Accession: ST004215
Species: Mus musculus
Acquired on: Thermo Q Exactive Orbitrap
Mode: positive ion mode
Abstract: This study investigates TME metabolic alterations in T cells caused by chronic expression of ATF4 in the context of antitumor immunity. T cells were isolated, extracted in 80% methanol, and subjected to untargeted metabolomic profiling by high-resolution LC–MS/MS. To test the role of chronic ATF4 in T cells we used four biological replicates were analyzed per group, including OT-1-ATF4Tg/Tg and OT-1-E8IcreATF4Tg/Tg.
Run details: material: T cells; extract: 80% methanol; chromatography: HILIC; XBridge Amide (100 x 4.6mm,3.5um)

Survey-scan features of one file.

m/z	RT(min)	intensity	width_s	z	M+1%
183.0763	13.65	2.9e4	353	-	-
247.1662	13.68	4.3e4	140	-	-
142.1224	13.68	2.0e4	190	-	-
434.3120	13.70	7.1e4	12	-	-
394.2887	13.70	3.1e4	69	-	-
84.0573	13.70	2.9e4	121	-	-
226.9302	13.70	1.9e4	26	-	-
79.0290	13.73	8.5e4	326	-	-
165.1134	13.76	4.4e4	97	-	-
108.0681	13.76	2.5e4	233	-	-
178.1337	13.76	2.1e4	29	-	-
146.1712	13.79	4.5e4	19	-	-
271.2376	13.85	1.0e5	26	-	-
112.0504	13.85	4.4e4	181	-	-
210.1234	13.85	2.7e4	126	-	-
215.2228	13.85	2.6e4	28	-	-
146.9253	13.85	2.1e4	40	-	-
140.0695	13.85	2.0e4	36	-	-
148.1718	13.88	2.0e4	17	-	-
210.1002	13.88	1.8e4	29	-	-
240.9246	13.91	2.6e4	17	-	-
132.0969	13.94	2.6e5	72	-	-
132.0867	13.94	3.7e4	10	-	-
153.0652	13.94	2.5e4	64	-	-
121.9743	13.94	1.8e4	42	-	-
549.9385	13.96	4.9e4	24	-	-
603.9495	13.96	2.4e4	19	-	-
435.3150	13.96	1.9e4	19	-	-
505.9741	13.99	4.8e5	17	1	7
501.0178	13.99	2.2e5	19	1	9
527.9572	13.99	1.3e5	17	-	-
521.9472	13.99	1.2e5	21	-	-
543.9308	13.99	7.3e4	14	-	-
546.9859	13.99	6.1e4	31	-	-
581.9676	13.99	2.2e4	12	-	-
189.1020	13.99	1.8e4	50	-	-
522.9873	14.02	7.0e4	17	-	-
184.1078	14.02	6.0e4	412	-	-
565.9804	14.02	3.7e4	33	-	-
565.9120	14.02	3.7e4	19	-	-
587.8916	14.02	2.3e4	14	-	-
194.0922	14.02	2.2e4	62	-	-
571.9189	14.02	2.0e4	12	-	-
132.1095	14.05	8.7e4	19	-	-
257.2221	14.05	5.7e4	23	-	-
66.0339	14.05	2.3e4	400	-	-
156.1494	14.08	1.8e4	71	-	-
132.0846	14.11	7.4e4	33	-	-
118.0718	14.11	1.9e4	24	-	-
132.0974	14.14	2.7e5	55	-	-
272.1500	14.14	2.6e4	322	-	-
684.2532	14.14	2.5e4	16	-	-
187.1075	14.17	2.9e4	415	-	-
224.0878	14.17	2.4e4	88	-	-
180.0765	14.20	2.3e4	331	-	-
60.0573	14.20	2.3e4	10	-	-
396.4135	14.20	2.1e4	49	-	-
130.1057	14.20	1.9e4	196	-	-
274.2736	14.20	1.9e4	118	-	-
298.0963	14.20	1.8e4	10	-	-
132.1426	14.22	2.6e4	149	-	-
80.0494	14.25	2.0e5	389	-	-
161.0918	14.25	4.4e4	469	-	-
119.0833	14.25	2.8e4	434	-	-
262.9066	14.25	2.2e4	128	-	-
229.1543	14.28	1.2e5	469	-	-
179.0635	14.28	9.1e4	492	-	-
132.1129	14.28	5.3e4	19	-	-
289.1863	14.28	2.9e4	355	-	-
224.1390	14.28	2.2e4	130	-	-
208.0748	14.28	2.0e4	47	-	-
545.9803	14.31	2.4e5	31	-	-
167.0482	14.31	7.2e4	52	-	-
583.9360	14.31	5.1e4	33	-	-
586.9929	14.31	5.1e4	29	-	-
208.1077	14.31	4.6e4	414	-	-
173.1647	14.31	4.4e4	42	-	-
190.0972	14.31	4.2e4	173	-	-
589.9430	14.31	2.6e4	35	-	-
178.1336	14.31	2.6e4	111	-	-
96.0636	14.31	2.6e4	164	-	-
198.1235	14.31	2.5e4	55	-	-
541.0241	14.34	2.4e5	28	1	10
561.9526	14.34	8.7e4	35	-	-
209.0918	14.34	7.5e4	472	-	-
139.0975	14.34	3.0e4	223	-	-
184.1330	14.34	2.0e4	35	-	-
132.0609	14.37	2.6e4	104	-	-
563.9750	14.37	2.3e4	14	-	-
132.1078	14.40	2.2e5	7	-	-
562.9923	14.40	9.0e4	28	1	21
187.1261	14.40	8.5e4	363	-	-
581.0031	14.40	4.2e4	33	-	-
83.0628	14.40	2.5e4	14	-	-
136.0215	14.40	1.9e4	29	-	-
567.9621	14.43	7.2e4	33	-	-
166.0933	14.43	2.2e4	22	-	-
251.1596	14.43	2.1e4	12	-	-
110.0713	14.43	1.9e4	76	-	-
106.0498	14.45	8.6e4	331	-	-
186.1485	14.45	6.7e4	586	-	-
605.9865	14.45	2.5e4	24	-	-
121.0687	14.45	1.8e4	40	-	-
200.1278	14.45	1.8e4	48	-	-
61.0398	14.48	1.1e5	454	-	-
147.0762	14.48	6.2e4	420	-	-
605.9171	14.48	3.1e4	28	-	-
148.0602	14.48	2.3e4	94	-	-
132.0967	14.57	2.4e5	29	-	-
180.9037	14.60	8.4e4	171	-	-
146.1601	14.63	5.2e4	31	-	-
152.0816	14.63	2.2e4	139	-	-
153.0652	14.63	1.9e4	42	-	-
196.1078	14.66	1.8e4	43	-	-
146.1702	14.69	4.8e4	54	-	-
132.1137	14.71	3.9e4	35	-	-
166.0932	14.71	2.0e4	7	-	-
224.1853	14.71	1.8e4	14	-	-
121.9742	14.71	1.8e4	12	-	-
243.1337	14.71	1.8e4	33	-	-
133.0991	14.74	1.1e5	136	-	-
212.1026	14.74	7.9e4	403	-	-
200.8936	14.74	2.9e4	168	-	-
146.0922	14.74	2.0e4	144	-	-
186.1598	14.74	1.9e4	29	-	-
160.1159	14.74	1.8e4	19	-	-
132.0842	14.77	5.1e4	31	-	-
212.1390	14.77	2.7e4	386	-	-
198.2087	14.83	4.5e5	9	2	24
96.9217	14.83	8.1e4	225	-	-
158.9218	14.86	1.1e5	268	-	-
199.1075	14.86	9.0e4	403	-	-
146.1710	14.86	6.0e4	49	-	-
132.1195	14.86	5.9e4	14	-	-
202.8857	14.86	2.3e4	144	-	-
136.9140	14.86	2.1e4	35	-	-
394.2884	14.89	3.0e4	64	-	-
166.0929	14.89	2.2e4	12	-	-
164.1279	14.89	2.1e4	33	-	-
156.1493	14.95	1.8e4	52	-	-
132.0970	14.97	2.1e5	38	-	-
151.0615	14.97	6.9e4	373	-	-
118.0823	15.03	7.3e4	114	-	-
130.0498	15.06	1.1e5	434	-	-
146.1589	15.06	6.1e4	69	-	-
146.1590	15.06	5.8e4	42	-	-
231.1428	15.06	5.7e4	240	-	-
286.2481	15.06	3.3e4	29	-	-
189.1019	15.06	1.9e4	78	-	-
132.0966	15.09	2.1e5	29	-	-
176.1391	15.09	5.1e4	159	-	-
192.0393	15.09	3.7e4	63	-	-
166.0924	15.09	2.1e4	66	-	-
242.6414	15.12	2.2e5	10	2	16
484.2758	15.12	1.2e5	17	1	23
178.0238	15.12	5.0e4	64	-	-
231.1237	15.12	4.2e4	147	-	-
183.1238	15.12	3.1e4	171	-	-
164.0081	15.12	2.5e4	61	-	-
208.0132	15.12	2.4e4	81	-	-
104.0528	15.12	2.0e4	50	-	-
259.1760	15.15	5.2e4	410	-	-
396.4130	15.15	2.3e4	94	-	-
156.0418	15.26	5.4e5	81	1	4
170.0574	15.26	3.7e5	76	-	-
142.0262	15.26	1.7e5	69	-	-
261.1230	15.26	2.5e4	299	-	-
214.1910	15.26	2.3e4	43	-	-
229.2018	15.26	2.1e4	59	-	-
298.0960	15.26	2.0e4	50	-	-
138.9382	15.29	1.9e4	97	-	-
146.1600	15.32	5.5e4	23	-	-
132.1154	15.32	3.2e4	57	-	-
399.1435	15.35	2.0e5	35	1	17
162.8992	15.35	2.1e4	116	-	-
153.0655	15.35	1.9e4	14	-	-
200.1642	15.41	1.1e5	463	-	-
132.0849	15.41	6.4e4	35	-	-
132.1195	15.41	5.9e4	42	-	-
133.0687	15.41	2.3e4	121	-	-
216.8801	15.41	2.0e4	24	-	-
230.1576	15.41	1.9e4	49	-	-
182.0810	15.44	3.9e4	394	-	-
146.1562	15.44	2.2e4	9	-	-
89.0789	15.44	2.0e4	159	-	-
132.1069	15.47	2.5e5	429	-	-
215.1387	15.47	6.1e4	455	-	-
234.1484	15.47	3.6e4	240	-	-
193.9975	15.47	3.3e4	66	-	-
83.0628	15.47	1.9e4	9	-	-
146.1709	15.49	6.3e4	50	-	-
166.0933	15.49	2.6e4	62	-	-
110.0712	15.49	2.0e4	61	-	-
104.0528	15.49	1.8e4	36	-	-
132.0967	15.55	2.1e5	42	-	-
160.9012	15.55	1.3e5	322	-	-
132.1165	15.55	3.2e4	24	-	-
98.0600	15.55	2.1e4	140	-	-
61.0479	15.55	2.0e4	64	-	-
203.1499	15.58	1.4e5	23	-	-
118.0819	15.58	6.2e4	106	-	-
164.1279	15.58	1.9e4	74	-	-
215.9795	15.61	2.8e4	57	-	-
148.0871	15.61	1.9e4	97	-	-
239.2226	15.61	1.9e4	49	-	-
157.1614	15.64	3.3e4	21	-	-
278.8803	15.64	2.6e4	125	-	-
132.1220	15.70	3.1e4	19	-	-
157.1621	15.73	6.7e4	19	-	-
196.8776	15.73	5.7e4	339	-	-
150.0757	15.73	3.8e4	327	-	-
153.0654	15.73	2.0e4	28	-	-
131.0854	15.73	2.0e4	12	-	-
147.0550	15.73	1.9e4	55	-	-
129.0740	15.73	1.8e4	30	-	-
146.1589	15.87	5.4e4	36	-	-
349.3085	15.87	3.6e4	33	-	-
98.0600	15.87	2.1e4	111	-	-
189.1787	15.87	2.0e4	62	-	-
137.0649	15.90	1.9e4	104	-	-
166.0802	15.93	2.0e4	7	-	-
157.1765	15.96	1.1e5	57	-	-
159.1763	15.96	5.5e4	42	-	-
105.1022	15.96	2.4e4	42	-	-
218.8595	15.96	2.3e4	147	-	-
189.0521	15.96	1.9e4	38	-	-
157.1751	15.99	7.4e4	42	-	-
157.1784	15.99	4.9e4	38	-	-
217.1543	15.99	2.1e4	114	-	-
230.1577	15.99	1.8e4	59	-	-
140.1432	16.02	8.0e4	55	-	-
157.1467	16.02	2.6e4	19	-	-
274.2485	16.02	2.1e4	40	-	-
130.1227	16.02	2.0e4	189	-	-
210.1001	16.02	2.0e4	116	-	-
118.0826	16.04	5.0e4	31	-	-
251.1993	16.04	3.3e4	38	-	-
192.1379	16.04	1.8e4	64	-	-
132.0969	16.10	2.2e5	36	-	-
146.1287	16.13	2.2e4	76	-	-
198.1315	16.13	1.9e4	55	-	-
157.1635	16.16	8.7e4	35	-	-
132.0968	16.22	1.9e5	24	-	-
157.1627	16.22	1.0e5	14	-	-
77.0709	16.25	2.2e4	69	-	-
105.0423	16.27	5.1e5	126	-	-
133.0990	16.27	1.0e5	90	-	-
118.0905	16.27	6.2e4	407	-	-
390.9581	16.27	5.6e4	97	-	-
231.1699	16.27	5.5e4	411	-	-
145.0971	16.27	5.4e4	630	-	-
407.9846	16.27	4.7e4	64	-	-
255.2426	16.27	2.8e4	52	-	-
166.0931	16.27	2.6e4	21	-	-
213.1127	16.27	1.9e4	24	-	-
218.2110	16.27	1.8e4	45	-	-
201.1676	16.30	1.9e4	43	-	-
269.1068	16.30	1.8e4	80	-	-
202.1433	16.30	1.8e4	33	-	-
132.1188	16.39	6.3e4	40	-	-
132.0609	16.39	2.7e4	204	-	-
166.0930	16.39	2.3e4	28	-	-
129.0740	16.39	2.1e4	36	-	-
157.1643	16.42	8.1e4	28	-	-
412.9400	16.42	1.9e4	55	-	-
132.0969	16.45	2.2e5	26	-	-
251.1992	16.45	2.5e4	7	-	-
98.9187	16.45	2.3e4	241	-	-
184.1330	16.45	1.8e4	74	-	-
152.8881	16.48	2.0e4	139	-	-
132.0834	16.50	5.0e4	10	-	-
189.1231	16.53	1.0e5	469	-	-
146.1601	16.53	6.1e4	21	-	-
214.1182	16.53	2.7e4	443	-	-
132.1428	16.53	2.5e4	124	-	-
220.1328	16.53	1.9e4	102	-	-
161.1106	16.53	1.9e4	177	-	-
118.0825	16.56	5.4e4	16	-	-
217.1179	16.56	1.9e4	83	-	-
227.1386	16.59	9.0e4	611	-	-
132.1188	16.59	5.1e4	52	-	-
154.0608	16.59	2.2e4	54	-	-
124.0757	16.59	1.8e4	28	-	-
132.0966	16.62	2.4e5	19	-	-
260.1964	16.62	1.2e5	21	-	-
112.8956	16.62	5.3e4	293	-	-
207.0873	16.62	3.2e4	190	-	-
162.8991	16.62	1.9e4	19	-	-
281.0477	16.68	2.0e4	9	-	-
828.0862	16.71	2.2e5	10	3	81
709.9312	16.71	1.5e5	10	-	-
827.9188	16.71	1.1e5	12	3	207
710.0745	16.71	9.9e4	10	-	-
710.2182	16.71	7.8e4	14	-	-
709.7892	16.71	7.3e4	9	-	-
228.1954	16.71	6.6e4	312	-	-
827.7522	16.71	5.9e4	10	-	-
198.0870	16.71	5.7e4	383	-	-
337.1709	16.71	4.9e4	161	-	-
431.3867	16.71	4.8e4	206	-	-
710.3597	16.71	3.9e4	9	-	-
171.0761	16.71	3.4e4	413	-	-
189.1342	16.71	2.9e4	24	-	-
166.0927	16.71	2.4e4	47	-	-
88.0756	16.74	4.3e5	261	-	-
203.1387	16.74	6.9e4	469	-	-
133.0315	16.74	6.3e4	403	-	-
709.6461	16.74	2.4e4	12	-	-
243.1335	16.74	2.1e4	106	-	-
308.2172	16.74	1.8e4	47	-	-
120.0904	16.76	4.2e4	351	-	-
133.0968	16.79	3.7e5	40	-	-
146.1602	16.79	4.0e4	9	-	-
136.0214	16.79	2.1e4	99	-	-
198.1315	16.79	1.9e4	78	-	-
176.1160	16.82	7.2e4	36	-	-
175.1124	16.82	3.5e4	31	-	-
246.1807	16.85	1.1e5	21	-	-
144.0654	16.85	9.1e4	543	-	-
146.1586	16.85	7.3e4	19	-	-
118.0818	16.85	6.4e4	78	-	-
225.1229	16.85	3.2e4	518	-	-
114.0549	16.85	3.0e4	417	-	-
147.1707	16.85	2.7e4	140	-	-
228.2318	16.85	2.1e4	138	-	-
271.0328	16.85	1.9e4	21	-	-
132.1059	16.88	2.5e5	244	-	-
175.1109	16.88	4.6e4	33	-	-
175.1251	16.88	3.3e4	33	-	-
197.1006	16.91	2.1e5	35	-	-
213.0744	16.91	1.5e5	35	-	-
132.1130	16.91	4.0e4	24	-	-
231.1122	16.91	3.2e4	330	-	-
134.1001	16.91	2.2e4	35	-	-
251.0302	16.91	2.0e4	22	-	-
132.0850	16.94	5.9e4	10	-	-
158.0922	16.94	3.1e4	38	-	-
197.0918	16.94	2.5e4	395	-	-
177.1227	16.94	2.4e4	38	-	-
132.0968	16.96	2.4e5	45	-	-
295.0769	16.96	2.4e4	35	-	-
235.0564	16.99	5.9e4	33	-	-
219.0827	16.99	4.3e4	26	-	-
154.1223	16.99	1.9e4	28	-	-
186.0871	16.99	1.9e4	26	-	-
176.1220	17.02	3.9e5	35	-	-
143.0814	17.02	8.1e4	604	-	-
133.0792	17.02	5.2e4	363	-	-
175.1266	17.02	4.7e4	35	-	-
166.0932	17.02	2.5e4	73	-	-
233.0779	17.02	2.2e4	28	-	-
173.0783	17.02	2.0e4	54	-	-
311.0509	17.02	1.9e4	22	-	-
156.1493	17.02	1.8e4	28	-	-
146.1705	17.08	7.9e4	123	-	-
118.0917	17.08	4.9e4	71	-	-
268.1036	17.11	1.4e5	446	-	-
163.1326	17.11	1.3e5	411	-	-
158.1174	17.11	4.7e4	624	-	-
175.1076	17.11	4.5e4	474	-	-
195.0762	17.11	2.8e4	406	-	-
201.1231	17.11	2.6e4	293	-	-
333.0328	17.11	2.4e4	29	-	-
523.9969	17.11	2.4e4	36	-	-
153.0657	17.11	2.3e4	161	-	-
182.1366	17.11	2.2e4	182	-	-
148.0872	17.11	2.1e4	71	-	-
118.0896	17.14	6.2e4	26	-	-
132.0840	17.14	5.9e4	17	-	-
186.1235	17.14	2.6e4	35	-	-
168.0765	17.14	2.2e4	210	-	-
229.1179	17.14	2.1e4	272	-	-
288.1952	17.17	3.1e4	149	-	-
104.0528	17.17	1.9e4	33	-	-
210.1960	17.20	3.3e4	62	-	-
147.0550	17.20	2.4e4	105	-	-
192.1592	17.20	2.0e4	35	-	-
179.1284	17.20	1.8e4	21	-	-
132.0974	17.22	1.9e5	14	-	-
157.1644	17.22	2.2e4	17	-	-
161.1282	17.25	2.4e5	21	-	-
357.2488	17.25	2.1e5	24	1	18
210.1001	17.25	2.1e4	23	-	-
274.2735	17.25	2.0e4	19	-	-
286.2370	17.28	1.8e4	16	-	-
146.1588	17.31	7.2e4	36	-	-
152.0538	17.31	4.9e4	284	-	-
166.0788	17.31	2.8e4	133	-	-
131.0895	17.31	2.6e4	619	-	-
394.2883	17.31	2.2e4	73	-	-
137.0649	17.34	1.9e4	69	-	-
124.0393	17.37	2.2e5	415	-	-
189.1595	17.37	1.5e5	48	1	12
162.1317	17.37	2.0e4	12	-	-
94.9295	17.43	5.9e4	364	-	-
200.8935	17.43	1.9e4	10	-	-
269.1069	17.43	1.8e4	35	-	-
88.0756	17.46	4.1e5	26	-	-
164.0916	17.46	1.4e5	460	-	-
132.0965	17.48	2.5e5	29	-	-
